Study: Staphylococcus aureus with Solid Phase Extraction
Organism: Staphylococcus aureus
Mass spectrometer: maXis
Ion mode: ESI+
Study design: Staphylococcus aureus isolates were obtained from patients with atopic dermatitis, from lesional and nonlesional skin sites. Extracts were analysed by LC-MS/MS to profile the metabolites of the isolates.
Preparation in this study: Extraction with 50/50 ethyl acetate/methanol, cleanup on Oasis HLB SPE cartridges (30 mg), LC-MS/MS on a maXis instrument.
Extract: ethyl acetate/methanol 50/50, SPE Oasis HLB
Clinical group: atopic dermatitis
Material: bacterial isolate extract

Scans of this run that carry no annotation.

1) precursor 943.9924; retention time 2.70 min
249.1207 (11.05); 314.8257 (9.27); 355.1326 (7.13); 382.0807 (9.63); 416.9477 (8.56); 468.2256 (6.60); 483.1366 (10.69); 545.0355 (8.56); 575.2803 (6.41); 617.1948 (6.41); 668.8387 (6.06); 682.3637 (5.88); 922.0221 (7.49); 943.9912 (100.00)

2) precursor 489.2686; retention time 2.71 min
115.0809 (17.49); 177.0131 (13.79); 185.1629 (17.49); 205.1154 (14.28); 211.1476 (16.50); 220.8734 (16.75); 229.1486 (23.40); 230.1604 (15.52); 233.0924 (20.94); 233.1208 (26.10); 235.1479 (16.75); 279.1310 (23.65); 374.2042 (21.68); 489.2624 (100.00)

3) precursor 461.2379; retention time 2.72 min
104.0523 (22.88); 133.0312 (37.28); 150.0589 (100.00); 207.1262 (30.08); 235.1174 (57.08); 249.1232 (48.34); 266.1235 (49.10); 278.1475 (47.05); 328.1386 (41.38); 360.1914 (24.43); 361.1917 (25.44); 363.1788 (34.45); 364.1804 (22.11); 395.2295 (21.59)

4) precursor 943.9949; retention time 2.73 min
107.9567 (9.17); 233.1345 (9.36); 239.0883 (9.55); 324.2233 (10.86); 328.9037 (12.17); 338.2751 (7.49); 359.0623 (6.93); 403.1691 (11.43); 507.1541 (6.93); 520.9916 (8.61); 569.1165 (11.43); 629.5213 (11.05); 668.7422 (9.92); 943.9968 (100.00)

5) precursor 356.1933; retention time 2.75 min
140.0643 (9.95); 199.1364 (11.77); 209.1389 (7.92); 255.0599 (8.37); 271.1402 (54.98); 272.0667 (5.88); 272.1453 (18.32); 306.8622 (8.83); 309.7746 (9.28); 312.2046 (7.46); 354.1531 (11.31); 354.1903 (8.83); 354.2307 (5.88); 356.1895 (100.00)

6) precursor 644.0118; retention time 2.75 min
217.1169 (16.26); 269.1120 (10.74); 273.1161 (14.42); 298.9043 (9.51); 315.2057 (12.27); 315.2537 (11.04); 319.0675 (15.03); 361.0379 (18.41); 413.2519 (9.20); 497.2329 (9.81); 534.1530 (19.93); 578.2006 (16.87); 584.8010 (14.72); 644.0189 (100.00)

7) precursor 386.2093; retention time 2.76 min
114.0583 (9.48); 144.1281 (23.22); 146.0921 (11.85); 159.1112 (16.82); 166.1610 (17.77); 209.0790 (9.95); 227.0964 (12.08); 243.1497 (50.00); 270.1630 (10.42); 289.1575 (11.38); 304.9351 (8.77); 326.2117 (9.72); 333.2507 (14.70); 386.2057 (100.00)

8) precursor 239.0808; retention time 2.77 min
141.0881 (6.61); 171.1377 (12.32); 194.1217 (8.39); 205.1040 (2.86); 239.0784 (100.00)

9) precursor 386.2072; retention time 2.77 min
140.0618 (14.53); 146.0719 (10.17); 146.0910 (11.87); 197.1234 (23.73); 203.1033 (24.22); 243.1528 (10.89); 244.1595 (15.26); 271.1376 (30.98); 272.1349 (13.56); 289.1458 (18.16); 302.1447 (11.87); 343.1338 (12.59); 345.0587 (21.79); 386.2088 (100.00)

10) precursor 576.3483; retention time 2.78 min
178.1339 (21.72); 183.1556 (47.05); 211.1443 (33.89); 212.1457 (40.14); 217.1208 (23.68); 223.1539 (75.00); 235.0665 (24.01); 251.1477 (94.73); 254.1553 (19.41); 325.1478 (19.74); 326.2073 (46.39); 461.2875 (25.32); 574.2798 (30.27); 576.3557 (100.00)

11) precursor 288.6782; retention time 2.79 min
83.0610 (3.03); 86.0956 (4.89); 110.0704 (34.91); 116.0696 (100.00); 117.0727 (7.73); 178.1353 (6.61); 183.1498 (3.03); 206.1276 (5.00); 223.1535 (17.64); 224.1531 (6.10); 251.1484 (44.02); 252.1560 (5.54)

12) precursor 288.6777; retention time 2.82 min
110.0701 (37.77); 116.0688 (100.00); 117.0698 (7.70); 178.1314 (15.99); 211.1374 (3.87); 223.1536 (11.80); 251.1494 (44.85)

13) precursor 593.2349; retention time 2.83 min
169.1395 (10.76); 185.0875 (11.32); 245.1286 (9.46); 263.1110 (8.53); 278.1545 (9.46); 335.1721 (9.28); 339.2104 (8.91); 362.0851 (7.42); 403.1515 (7.05); 455.2854 (9.28); 505.2713 (12.06); 522.3193 (9.28); 574.1921 (6.68); 593.2366 (100.00)

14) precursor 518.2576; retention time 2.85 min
101.0706 (38.26); 157.0938 (43.48); 160.0738 (31.30); 184.0698 (53.03); 267.1135 (47.83); 282.0845 (60.01); 288.0924 (38.26); 324.1974 (28.69); 361.2095 (31.30); 382.9778 (30.44); 394.2028 (73.93); 419.0442 (54.79); 419.2000 (42.60); 518.2624 (100.00)

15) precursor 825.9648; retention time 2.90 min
247.9359 (11.47); 249.8742 (7.53); 268.8842 (8.78); 337.8968 (9.32); 395.1130 (7.71); 467.9116 (8.96); 469.9122 (13.26); 471.9107 (6.45); 561.8799 (7.17); 578.2451 (7.71); 581.8547 (7.35); 670.9503 (13.62); 717.4011 (8.60); 825.9647 (100.00)

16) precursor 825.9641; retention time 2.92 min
242.1001 (17.70); 245.8893 (18.26); 328.9714 (14.33); 335.9033 (12.93); 341.1725 (14.89); 364.9462 (13.77); 390.9784 (13.21); 447.9232 (14.61); 473.7106 (15.17); 497.0973 (19.10); 581.9333 (17.14); 658.2729 (12.93); 823.3833 (23.60); 825.9619 (100.00)

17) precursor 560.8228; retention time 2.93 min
101.0708 (14.70); 147.0748 (33.01); 167.1127 (24.62); 230.1067 (16.60); 248.1213 (100.00); 253.0984 (14.70); 308.1958 (17.18); 309.1924 (16.03); 425.2487 (17.37); 453.2604 (18.32); 538.2980 (15.08); 549.2872 (27.10); 555.3109 (80.32); 556.3102 (50.98)

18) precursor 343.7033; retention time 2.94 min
112.0853 (24.49); 169.1055 (18.03); 197.0996 (23.80); 205.9068 (14.28); 214.1321 (16.66); 229.1575 (100.00); 230.1370 (16.32); 231.1475 (19.38); 269.1629 (13.94); 294.1595 (24.49); 310.1898 (14.97); 314.1290 (15.65); 317.0525 (14.62); 342.1557 (16.32)

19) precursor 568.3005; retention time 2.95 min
169.1310 (8.66); 198.1243 (5.56); 213.0867 (7.68); 226.1162 (11.82); 228.1654 (6.54); 230.1124 (100.00); 231.1096 (11.65); 328.2184 (5.70); 339.1983 (4.56); 437.1970 (6.42); 468.2299 (3.34); 568.2951 (6.20)

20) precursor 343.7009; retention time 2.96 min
93.0888 (7.16); 112.0855 (7.93); 140.0772 (8.03); 155.0841 (6.87); 169.1118 (16.25); 192.8820 (7.54); 197.1012 (32.59); 198.1011 (9.58); 214.1275 (39.36); 229.1512 (100.00); 230.1582 (19.63); 303.0970 (6.96); 310.1967 (8.42); 311.1857 (9.00)

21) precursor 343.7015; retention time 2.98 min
120.0673 (4.48); 120.0797 (5.18); 140.0894 (4.29); 155.0770 (4.29); 169.1093 (12.04); 197.1013 (13.44); 198.1116 (5.12); 214.1200 (6.21); 215.1332 (5.70); 229.1515 (100.00); 230.1609 (17.16); 239.0900 (4.61); 311.1715 (4.35); 312.1808 (5.70)

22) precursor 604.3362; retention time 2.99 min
147.0722 (15.01); 173.1305 (10.27); 226.1194 (16.41); 248.1250 (32.18); 340.1588 (15.37); 357.1888 (5.42); 425.2494 (6.03); 453.2453 (13.73); 458.2606 (9.56); 537.3043 (7.03); 540.2809 (6.38); 555.2519 (6.95); 555.3123 (100.00); 556.3130 (29.20)

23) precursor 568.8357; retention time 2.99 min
169.1378 (10.68); 185.0937 (16.66); 197.1300 (13.46); 197.1624 (11.75); 209.0900 (11.11); 228.1665 (16.24); 230.1127 (100.00); 231.1159 (11.96); 249.1541 (13.67); 329.1845 (19.45); 339.3148 (12.18); 468.2250 (13.67); 469.2501 (13.67); 567.2206 (20.08)

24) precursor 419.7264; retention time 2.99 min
116.0682 (12.50); 121.0886 (16.03); 136.0815 (14.14); 173.1150 (12.77); 213.0898 (31.52); 230.1105 (100.00); 231.1123 (23.91); 232.1184 (16.85); 245.1268 (17.40); 256.1447 (16.03); 338.2245 (13.05); 350.1800 (14.14); 365.2179 (40.48); 399.1970 (22.56)

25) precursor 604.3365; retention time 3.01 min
147.0776 (18.84); 173.1281 (17.02); 183.1460 (11.04); 226.1165 (13.05); 230.1095 (7.93); 243.1050 (6.88); 248.1209 (32.59); 308.1945 (11.19); 340.1602 (30.59); 453.2419 (21.28); 458.2506 (11.57); 522.2637 (6.74); 555.3116 (100.00); 556.3245 (21.28)

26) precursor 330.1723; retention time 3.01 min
103.0479 (15.67); 118.0848 (100.00); 141.1036 (18.92); 169.0951 (64.31); 183.1122 (23.24); 184.1186 (19.73); 217.1276 (20.00); 229.1207 (20.81); 245.1251 (19.46); 289.1529 (20.54); 298.1182 (42.70); 298.1503 (55.66); 316.1660 (36.21); 318.1892 (18.10)

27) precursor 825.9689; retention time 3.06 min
226.1127 (16.04); 307.9023 (16.98); 358.8870 (24.84); 459.1888 (20.43); 470.9172 (14.15); 543.0686 (19.18); 556.3071 (16.66); 584.9266 (14.47); 586.0709 (14.78); 614.5149 (17.61); 658.2225 (15.10); 660.3587 (15.41); 821.9904 (15.10); 825.9583 (100.00)

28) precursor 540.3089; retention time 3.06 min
173.1184 (47.53); 183.1108 (30.74); 194.9782 (25.83); 200.1403 (63.92); 215.1377 (100.00); 226.1217 (29.10); 228.1322 (51.66); 229.9260 (25.42); 244.1396 (26.64); 270.1223 (33.20); 283.1808 (32.37); 308.1974 (49.17); 395.4883 (24.18); 412.2653 (30.32)

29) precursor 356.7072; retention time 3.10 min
102.0887 (32.64); 106.0494 (24.35); 128.0795 (25.90); 154.1026 (21.77); 155.0810 (31.08); 195.1213 (21.24); 204.1112 (22.80); 216.1183 (52.34); 229.1531 (100.00); 240.1370 (44.04); 241.1288 (25.39); 242.1452 (39.89); 251.1129 (23.32); 331.1789 (35.23)

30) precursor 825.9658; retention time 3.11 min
99.0418 (11.29); 230.1126 (16.24); 245.8899 (13.46); 267.8820 (11.09); 339.1386 (13.27); 359.8946 (14.65); 377.2137 (10.89); 437.1802 (11.29); 469.9261 (10.50); 541.9626 (13.46); 582.9245 (14.06); 810.3506 (13.07); 821.4041 (11.88); 825.9684 (100.00)

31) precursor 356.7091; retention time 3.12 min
110.0646 (12.11); 119.0022 (11.90); 181.0916 (15.66); 184.1340 (12.32); 195.1192 (14.61); 212.1521 (11.69); 216.1258 (11.69); 224.1223 (20.04); 229.1540 (100.00); 230.1510 (26.73); 240.1407 (25.05); 241.1479 (16.08); 319.1553 (16.08); 337.2084 (14.82)

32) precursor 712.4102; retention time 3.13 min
141.0997 (6.63); 169.1069 (6.26); 180.1157 (6.26); 240.1398 (7.01); 244.1343 (7.14); 259.0349 (6.13); 300.1725 (11.01); 320.1668 (7.76); 340.1282 (6.63); 354.1456 (7.89); 393.1725 (10.01); 429.2104 (6.26); 599.3503 (8.76); 712.4136 (100.00)

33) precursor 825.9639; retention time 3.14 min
185.0701 (14.71); 187.1093 (15.01); 198.1216 (12.92); 203.0520 (22.83); 247.8815 (16.52); 269.1164 (19.82); 362.1695 (12.31); 367.6994 (14.71); 539.7776 (12.61); 561.9355 (18.92); 568.9511 (18.62); 693.9424 (16.82); 814.2689 (14.71); 825.9667 (100.00)

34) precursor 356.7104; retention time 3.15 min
97.0653 (25.34); 112.0531 (27.61); 148.0743 (30.32); 159.0594 (20.81); 183.1217 (36.21); 184.1214 (23.07); 202.1094 (24.89); 229.1522 (100.00); 229.9420 (24.44); 240.1494 (38.45); 245.0763 (20.36); 333.1449 (21.26); 350.1387 (23.07); 354.2480 (20.81)

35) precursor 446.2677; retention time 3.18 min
84.0827 (14.10); 99.0579 (12.56); 167.1132 (14.36); 198.0838 (11.28); 211.1397 (13.33); 229.1546 (47.95); 230.1541 (12.82); 262.1491 (13.07); 267.1642 (21.79); 278.0399 (13.07); 304.1742 (19.23); 326.2053 (100.00); 327.2025 (15.64); 427.2377 (11.79)

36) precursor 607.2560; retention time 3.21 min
120.0853 (7.82); 183.1494 (5.08); 211.1471 (7.54); 213.0781 (5.21); 315.1406 (6.04); 326.2285 (6.72); 358.1225 (7.14); 376.1920 (6.17); 399.2013 (6.04); 417.1762 (6.17); 438.2051 (9.60); 604.3595 (7.54); 605.3642 (5.35); 607.2547 (100.00)

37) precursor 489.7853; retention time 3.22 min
127.0876 (10.41); 173.1246 (28.49); 201.1213 (12.41); 226.1187 (23.24); 229.1533 (31.54); 230.1627 (10.52); 243.1108 (10.10); 298.1710 (15.25); 326.2032 (100.00); 327.2036 (30.08); 340.1573 (31.76); 425.2563 (10.10); 436.2233 (11.57); 453.2497 (19.56)

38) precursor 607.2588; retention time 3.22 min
88.0304 (7.64); 166.0613 (6.72); 229.1492 (7.78); 263.1440 (7.24); 265.1234 (8.83); 279.1333 (5.93); 326.2079 (11.72); 344.1483 (6.32); 358.1844 (6.59); 560.2817 (8.17); 586.3360 (6.46); 589.2833 (6.06); 601.8284 (7.51); 607.2563 (100.00)

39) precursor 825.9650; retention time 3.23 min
136.0762 (74.68); 246.8915 (83.52); 290.2242 (60.77); 293.8965 (60.77); 358.8829 (83.52); 374.1231 (63.26); 418.2105 (67.08); 453.2475 (100.00); 476.2567 (73.39); 491.2065 (62.02); 591.6852 (70.86); 607.1993 (59.48); 693.9327 (78.45); 694.3443 (62.02)

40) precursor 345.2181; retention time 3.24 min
110.0702 (20.42); 116.0692 (13.39); 175.1435 (5.49); 178.1304 (12.43); 208.1636 (6.65); 223.1546 (8.38); 229.1522 (100.00); 230.1577 (6.07); 231.1548 (9.63); 251.1501 (28.81); 253.1313 (8.67); 270.0434 (5.01); 280.1791 (5.88); 285.0386 (5.59)

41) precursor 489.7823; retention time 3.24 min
167.1119 (11.74); 173.1260 (37.70); 201.1183 (18.43); 226.1194 (38.82); 229.1563 (75.20); 230.1551 (21.53); 295.1344 (11.74); 312.1593 (13.05); 326.2026 (100.00); 340.1558 (56.45); 424.2372 (13.05); 439.2867 (14.20); 453.2453 (43.38); 454.2366 (13.71)

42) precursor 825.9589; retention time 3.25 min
243.8973 (17.26); 245.8938 (32.57); 248.8949 (15.97); 263.8921 (20.85); 315.1395 (17.59); 386.1789 (18.24); 449.9065 (27.69); 467.9299 (18.57); 586.6713 (17.92); 587.1556 (17.59); 616.2992 (20.52); 693.9578 (22.16); 750.3264 (19.54); 825.9682 (100.00)

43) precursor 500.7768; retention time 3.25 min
116.0675 (38.57); 173.1279 (38.04); 215.1388 (29.79); 230.1110 (100.00); 232.1134 (17.82); 256.1457 (17.02); 279.1241 (21.55); 326.2187 (16.76); 337.0161 (17.29); 348.1872 (40.43); 363.1964 (17.55); 383.2587 (16.22); 408.1781 (14.37); 448.7104 (16.49)

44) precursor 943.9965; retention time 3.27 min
187.0713 (20.07); 248.1087 (14.72); 307.0676 (14.38); 418.1145 (15.38); 440.7325 (20.40); 468.1509 (16.39); 480.2667 (13.71); 495.2704 (14.38); 504.2653 (18.05); 574.1061 (16.72); 605.7908 (33.11); 668.3718 (14.38); 942.0688 (20.40); 943.9929 (100.00)

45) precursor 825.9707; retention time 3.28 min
97.0264 (17.03); 245.1114 (10.35); 245.8965 (19.62); 262.1083 (10.56); 263.8845 (10.13); 417.1231 (9.91); 445.9318 (9.91); 471.2466 (11.21); 511.9429 (10.13); 548.1644 (12.93); 567.1180 (12.07); 583.9142 (10.78); 693.9412 (14.22); 825.9730 (100.00)

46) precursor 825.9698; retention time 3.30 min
184.1567 (45.36); 264.8871 (100.00); 269.0107 (49.07); 303.9356 (51.84); 309.0332 (45.36); 460.2196 (48.13); 475.2018 (48.13); 510.3262 (40.73); 545.3587 (38.89); 569.3105 (38.89); 579.9453 (41.66); 581.9176 (45.36); 651.3047 (52.77); 805.2686 (39.80)

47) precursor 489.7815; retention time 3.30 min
126.0495 (17.24); 132.1021 (16.93); 167.0683 (19.75); 173.1236 (46.70); 189.0702 (17.24); 226.1187 (41.38); 229.1527 (40.43); 284.0463 (18.18); 326.2053 (100.00); 327.2106 (24.77); 360.1696 (15.36); 425.2566 (19.12); 453.2450 (40.75); 454.2388 (25.07)

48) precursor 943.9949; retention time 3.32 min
209.2150 (7.81); 310.1520 (10.97); 340.1660 (11.40); 341.1652 (8.23); 459.0787 (7.17); 565.9705 (9.92); 605.2618 (7.81); 631.3270 (8.23); 689.2564 (7.17); 792.3253 (7.17); 808.6105 (7.81); 872.9093 (6.96); 888.3096 (9.07); 943.9938 (100.00)

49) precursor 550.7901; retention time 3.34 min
155.0764 (3.92); 183.1499 (6.09); 213.0859 (4.86); 217.1323 (5.28); 230.0687 (5.36); 230.1127 (100.00); 231.1127 (7.84); 235.1411 (22.57); 245.1271 (5.20); 252.1379 (4.73); 263.1350 (9.75); 337.2252 (9.71); 365.2127 (4.43); 507.2626 (4.47)

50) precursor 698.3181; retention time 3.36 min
167.1158 (15.82); 186.0918 (17.70); 189.0868 (23.86); 207.0995 (16.09); 217.0755 (47.46); 229.1551 (100.00); 231.1122 (20.10); 431.7194 (17.96); 440.2421 (16.09); 441.2683 (17.96); 462.2230 (24.13); 533.2218 (17.96); 555.2606 (29.22); 575.3295 (21.72)

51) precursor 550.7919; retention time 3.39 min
104.0546 (18.05); 115.9553 (26.39); 116.0706 (39.94); 214.0737 (19.09); 217.1238 (19.79); 226.1183 (18.41); 230.1100 (100.00); 233.9111 (17.71); 263.1346 (63.53); 266.1063 (24.66); 431.9647 (24.66); 497.2785 (24.66); 519.4986 (23.61); 527.0014 (38.55)

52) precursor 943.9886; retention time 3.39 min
209.1266 (18.90); 243.0725 (9.91); 283.1734 (13.60); 324.8595 (9.91); 339.1434 (14.05); 340.1624 (10.60); 376.1867 (14.98); 414.1144 (9.91); 440.2381 (9.68); 469.0632 (9.45); 512.7366 (9.22); 650.3889 (9.68); 698.2867 (11.29); 943.9958 (100.00)

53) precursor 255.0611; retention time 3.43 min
195.1488 (6.81); 199.0723 (14.00); 215.1642 (2.09); 227.0346 (10.47); 248.8829 (3.27); 255.0615 (100.00)

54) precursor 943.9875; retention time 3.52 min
266.1161 (6.08); 272.1120 (8.01); 282.1711 (7.12); 326.2176 (9.79); 410.2178 (6.38); 429.2172 (7.12); 503.2072 (10.68); 544.2285 (6.98); 548.1746 (6.08); 554.2472 (7.42); 622.1954 (6.82); 677.8006 (11.43); 830.5295 (8.61); 943.9924 (100.00)

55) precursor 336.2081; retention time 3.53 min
86.0965 (28.76); 98.0560 (6.85); 120.0798 (100.00); 121.0856 (10.47); 126.0504 (15.59); 132.1000 (94.97); 167.1181 (9.56); 171.1497 (67.92); 195.1124 (27.03); 199.1425 (48.27); 217.1339 (20.56); 294.1773 (16.56); 296.1950 (34.94); 314.1891 (17.02)

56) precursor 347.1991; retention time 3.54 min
150.0477 (23.54); 171.0583 (6.58); 171.1479 (100.00); 172.1577 (10.78); 188.0657 (15.27); 199.1451 (13.59); 217.0848 (11.90); 235.1070 (10.50); 236.1143 (8.54); 237.1254 (14.84); 238.1092 (8.83); 245.1279 (9.38); 252.9213 (8.97); 263.1424 (7.42)

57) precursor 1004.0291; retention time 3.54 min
189.0811 (17.71); 200.1400 (19.19); 325.0851 (18.82); 325.2042 (18.08); 535.2740 (20.67); 591.3275 (18.44); 622.0442 (21.03); 659.1091 (22.14); 720.4148 (25.10); 731.3246 (18.44); 933.4573 (23.62); 943.9877 (100.00); 945.0072 (46.88); 1000.5715 (19.19)

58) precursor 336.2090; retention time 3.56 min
86.0937 (44.73); 88.0972 (10.03); 120.0810 (43.14); 121.0851 (14.78); 132.1019 (100.00); 171.1489 (59.86); 195.1085 (20.59); 196.1194 (15.67); 199.1459 (35.91); 217.1335 (23.06); 245.1286 (13.21); 279.1690 (17.43); 294.1876 (10.39); 314.1840 (12.67)

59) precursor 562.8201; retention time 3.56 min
171.1500 (35.08); 195.1079 (17.33); 199.1086 (45.02); 199.1429 (81.84); 200.1407 (15.86); 212.1585 (16.70); 227.1028 (35.52); 342.1733 (39.53); 344.1773 (100.00); 345.1902 (41.87); 358.2084 (19.24); 427.2526 (25.15); 472.2915 (24.52); 555.3105 (16.70)

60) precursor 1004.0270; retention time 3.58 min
213.0463 (11.67); 230.1587 (11.94); 245.1001 (14.32); 263.1182 (10.88); 336.8027 (9.81); 354.1393 (18.04); 547.1930 (14.32); 576.3362 (19.36); 637.3060 (13.00); 663.3762 (15.65); 757.8783 (13.26); 944.0105 (100.00); 944.9980 (28.39); 964.2427 (11.41)

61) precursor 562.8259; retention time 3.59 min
126.0961 (17.97); 167.1180 (18.75); 180.1109 (35.94); 185.0096 (16.02); 199.1395 (50.39); 250.1687 (21.88); 251.0881 (21.88); 296.1895 (19.14); 341.2117 (17.19); 342.1815 (20.31); 343.1896 (15.23); 344.1810 (100.00); 455.2599 (15.62); 536.2633 (21.88)

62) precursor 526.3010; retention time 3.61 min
165.0593 (15.71); 169.0763 (17.31); 201.0352 (18.27); 213.1163 (23.07); 215.1402 (20.84); 227.1503 (21.79); 230.0710 (15.38); 288.1104 (14.75); 295.1423 (17.31); 312.1771 (41.67); 396.2430 (22.75); 398.1264 (20.84); 524.7249 (15.38); 526.3025 (100.00)

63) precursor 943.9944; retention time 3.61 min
200.1368 (11.60); 219.1458 (7.66); 338.2016 (11.38); 569.2473 (8.53); 570.2111 (14.22); 593.2823 (7.66); 780.2465 (8.97); 789.9938 (7.22); 840.8076 (7.66); 883.9387 (7.66); 910.2156 (8.09); 923.7773 (10.50); 924.3270 (8.53); 943.9863 (100.00)

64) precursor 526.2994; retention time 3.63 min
168.0820 (69.47); 177.0835 (77.78); 185.1042 (100.00); 215.1387 (76.38); 227.1516 (68.07); 229.1587 (79.18); 264.8622 (66.67); 270.2777 (90.29); 281.0080 (59.71); 296.1449 (68.07); 312.1700 (70.82); 396.2334 (62.51); 437.1885 (66.67); 466.1131 (55.56)

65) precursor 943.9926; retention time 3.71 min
82.9462 (8.87); 313.1487 (6.66); 330.8192 (5.92); 355.2303 (5.62); 402.1328 (5.62); 410.0760 (5.62); 443.2108 (10.65); 460.9312 (5.92); 505.2415 (5.77); 550.2910 (7.84); 768.7651 (8.28); 806.9410 (7.10); 940.1632 (6.06); 943.9993 (100.00)

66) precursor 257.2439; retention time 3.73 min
131.0852 (53.59); 163.1455 (55.37); 169.0855 (96.45); 212.1591 (91.08); 229.0948 (100.00); 239.1543 (87.53); 254.8241 (51.82)

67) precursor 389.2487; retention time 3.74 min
120.0850 (22.30); 198.0912 (18.59); 206.8867 (18.21); 229.1001 (20.45); 307.1969 (14.50); 387.2220 (17.10); 389.2440 (100.00)

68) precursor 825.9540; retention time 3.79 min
195.0967 (73.87); 239.1101 (79.68); 245.8877 (62.30); 259.1405 (60.83); 263.8679 (60.83); 312.9032 (73.87); 337.9055 (100.00); 400.1989 (68.12); 450.2635 (81.15); 468.2561 (70.99); 537.7686 (73.87); 620.3428 (63.77); 650.9803 (72.46); 725.3959 (86.91)

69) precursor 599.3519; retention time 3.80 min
197.1254 (6.94); 212.1024 (6.94); 217.1299 (6.76); 230.1120 (12.89); 279.1686 (9.67); 296.1953 (11.55); 298.1728 (7.39); 331.1593 (11.95); 332.1703 (7.75); 376.2290 (15.80); 473.2719 (100.00); 474.2755 (23.45); 475.2765 (8.69); 572.3451 (11.51)

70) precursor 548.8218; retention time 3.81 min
170.1306 (19.95); 195.1206 (18.20); 197.1269 (27.69); 198.1311 (23.94); 217.1313 (20.70); 230.1181 (21.19); 248.9950 (17.96); 297.2139 (16.71); 310.1405 (21.69); 395.2648 (23.19); 473.2735 (100.00); 476.2806 (17.46); 507.2871 (16.96); 525.3015 (17.96)

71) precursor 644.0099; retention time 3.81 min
128.0721 (25.00); 249.0567 (11.97); 317.2116 (13.02); 345.0931 (9.86); 459.8848 (13.02); 469.2671 (12.32); 487.2971 (25.00); 518.0140 (8.80); 631.5258 (4.23); 642.2023 (6.69); 644.0079 (100.00)

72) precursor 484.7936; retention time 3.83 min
86.0953 (36.65); 120.0823 (13.21); 132.1017 (100.00); 171.1134 (9.34); 197.1261 (17.85); 279.1784 (11.07); 296.1919 (21.17); 298.1733 (29.13); 342.1797 (10.58); 397.2448 (30.00); 398.2512 (11.41); 468.3105 (13.34); 473.2761 (26.15); 474.2747 (14.25)

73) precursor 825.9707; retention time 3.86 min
226.1059 (16.35); 227.9242 (15.03); 228.9082 (17.32); 229.9166 (13.72); 243.8986 (15.69); 261.8963 (17.32); 297.0687 (13.72); 335.9044 (16.99); 451.9096 (20.91); 505.1890 (16.66); 573.2344 (14.05); 631.1812 (13.72); 705.3365 (21.24); 825.9645 (100.00)

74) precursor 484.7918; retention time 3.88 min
132.1008 (100.00); 181.1315 (14.21); 199.1037 (20.10); 279.1754 (24.40); 298.1711 (18.23); 342.1806 (21.72); 353.2201 (14.75); 363.0700 (17.96); 369.2502 (14.21); 397.2444 (25.20); 473.2125 (19.03); 473.2662 (32.98); 474.2805 (14.75); 475.2731 (16.36)

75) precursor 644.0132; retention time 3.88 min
206.0785 (66.65); 269.9254 (63.15); 279.9316 (21.06); 294.1080 (100.00); 321.1501 (68.42); 337.2011 (85.96); 376.1948 (68.42); 389.0105 (70.20); 427.0665 (98.28); 465.0046 (77.19); 603.0577 (26.33); 629.4000 (80.69)

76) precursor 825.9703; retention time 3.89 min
241.9400 (11.96); 243.8956 (24.83); 245.8945 (12.18); 291.1814 (15.64); 356.1469 (15.17); 381.9468 (12.88); 540.9180 (12.65); 555.3127 (11.27); 562.1274 (11.04); 583.3389 (13.56); 599.0621 (17.47); 693.9568 (12.18); 822.0422 (11.49); 825.9705 (100.00)

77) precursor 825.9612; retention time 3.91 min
203.1023 (18.02); 230.9879 (15.99); 258.9901 (18.02); 265.8990 (14.83); 337.9002 (43.02); 357.9018 (16.86); 360.1776 (20.35); 442.2462 (19.19); 492.2378 (16.56); 695.9465 (16.86); 737.1897 (15.11); 747.1265 (15.70); 806.9944 (16.28); 825.9658 (100.00)

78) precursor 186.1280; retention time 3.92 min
93.0348 (17.59); 97.0394 (17.59); 99.0802 (18.12); 129.0524 (18.12); 153.0967 (13.65); 163.1144 (62.21); 167.1454 (14.70); 178.9891 (11.29); 181.0076 (14.44); 181.1242 (13.12); 186.1295 (100.00)

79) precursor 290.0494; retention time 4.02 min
80.9492 (50.70); 184.8830 (35.01); 200.0716 (7.86); 216.0037 (48.58); 217.0106 (32.86); 231.1004 (38.56); 244.0125 (26.42); 244.0391 (100.00); 245.0529 (38.56)

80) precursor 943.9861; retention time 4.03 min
197.1281 (14.03); 251.1535 (10.10); 298.1753 (12.16); 305.0750 (9.07); 307.0628 (12.99); 358.9319 (10.31); 420.2050 (10.93); 538.3015 (8.66); 541.2711 (8.87); 587.8499 (11.34); 685.3712 (10.31); 722.2868 (9.90); 907.4903 (9.69); 943.9847 (100.00)

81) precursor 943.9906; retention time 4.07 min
209.0780 (10.26); 278.1895 (13.84); 341.1692 (10.98); 474.1895 (11.69); 479.0037 (11.69); 495.2529 (17.19); 510.2650 (10.50); 532.2606 (14.32); 583.3204 (9.78); 589.3036 (12.89); 601.2736 (10.98); 631.3651 (9.78); 897.4731 (10.50); 943.9980 (100.00)

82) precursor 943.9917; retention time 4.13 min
132.1063 (14.38); 229.1489 (13.11); 344.1666 (11.21); 358.1210 (9.52); 378.2078 (14.38); 379.1576 (8.67); 475.1964 (9.30); 478.2137 (8.67); 484.7094 (14.38); 542.1769 (11.41); 559.9568 (10.57); 648.3967 (10.15); 927.4887 (9.09); 943.9908 (100.00)

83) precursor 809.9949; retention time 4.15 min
169.1312 (10.10); 183.1514 (6.49); 217.1274 (11.52); 245.1254 (10.15); 279.1725 (12.17); 342.1759 (8.29); 376.2182 (13.65); 427.2731 (5.90); 473.2756 (100.00); 474.2756 (41.21); 475.2858 (6.55); 541.3057 (6.93); 572.3322 (12.45); 639.3518 (5.84)

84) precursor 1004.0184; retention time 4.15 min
120.0780 (17.02); 155.0711 (14.33); 216.1410 (17.61); 235.0791 (14.93); 307.2319 (12.84); 437.1422 (17.61); 472.7766 (14.33); 510.4854 (14.33); 547.1500 (22.09); 727.2022 (13.13); 922.9935 (15.53); 943.9479 (40.60); 943.9979 (100.00); 944.9963 (24.48)

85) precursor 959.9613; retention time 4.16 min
117.9561 (10.78); 186.0938 (13.12); 314.1529 (16.61); 326.2007 (26.25); 327.2087 (12.54); 339.1618 (13.42); 507.4946 (19.53); 545.9497 (16.32); 751.3090 (14.28); 790.9804 (11.66); 879.2844 (11.08); 957.9732 (11.66); 958.0134 (15.75); 959.9564 (100.00)

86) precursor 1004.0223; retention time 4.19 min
155.0700 (11.60); 297.1941 (20.87); 399.0654 (11.02); 403.1417 (12.18); 652.9187 (16.24); 662.0366 (14.49); 772.3491 (18.84); 781.4340 (11.88); 824.9817 (15.08); 897.7042 (17.68); 943.9289 (15.94); 943.9802 (100.00); 944.9942 (34.20); 994.3603 (15.36)

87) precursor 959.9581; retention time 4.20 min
205.1018 (19.92); 224.0647 (30.71); 263.1785 (21.58); 398.9053 (22.00); 419.3378 (21.17); 565.9691 (17.02); 577.1707 (16.60); 633.6829 (18.26); 656.8746 (17.02); 874.9119 (23.66); 902.6207 (17.43); 911.0197 (21.58); 950.0603 (22.00); 959.9678 (100.00)

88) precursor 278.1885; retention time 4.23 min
91.0440 (55.66); 115.0588 (80.85); 117.0697 (41.74); 161.0176 (36.51); 177.0865 (35.64); 191.0865 (60.89); 233.1340 (57.38); 234.1277 (100.00); 254.9913 (47.81)

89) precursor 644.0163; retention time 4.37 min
279.1556 (12.14); 283.0582 (16.61); 324.9926 (8.95); 382.9803 (13.42); 384.2183 (13.42); 523.6906 (13.42); 541.7577 (13.73); 560.3391 (11.82); 564.9716 (9.91); 569.0745 (7.99); 583.8539 (21.73); 585.7946 (14.38); 621.0480 (17.57); 644.0155 (100.00)

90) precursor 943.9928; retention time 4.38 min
166.1539 (4.78); 197.0781 (9.38); 229.0988 (5.15); 230.9521 (9.01); 385.2635 (6.25); 505.8763 (6.80); 591.7618 (2.76); 604.8915 (7.35); 683.2603 (4.41); 741.0632 (6.07); 745.2509 (3.86); 854.8876 (5.15); 884.7446 (4.60); 943.9920 (100.00)

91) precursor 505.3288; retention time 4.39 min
133.0749 (10.17); 162.0598 (6.46); 166.9166 (10.96); 235.0699 (11.55); 295.8817 (12.92); 389.2380 (10.17); 396.8418 (8.81); 433.9358 (5.09); 501.4727 (2.54); 505.3328 (100.00)
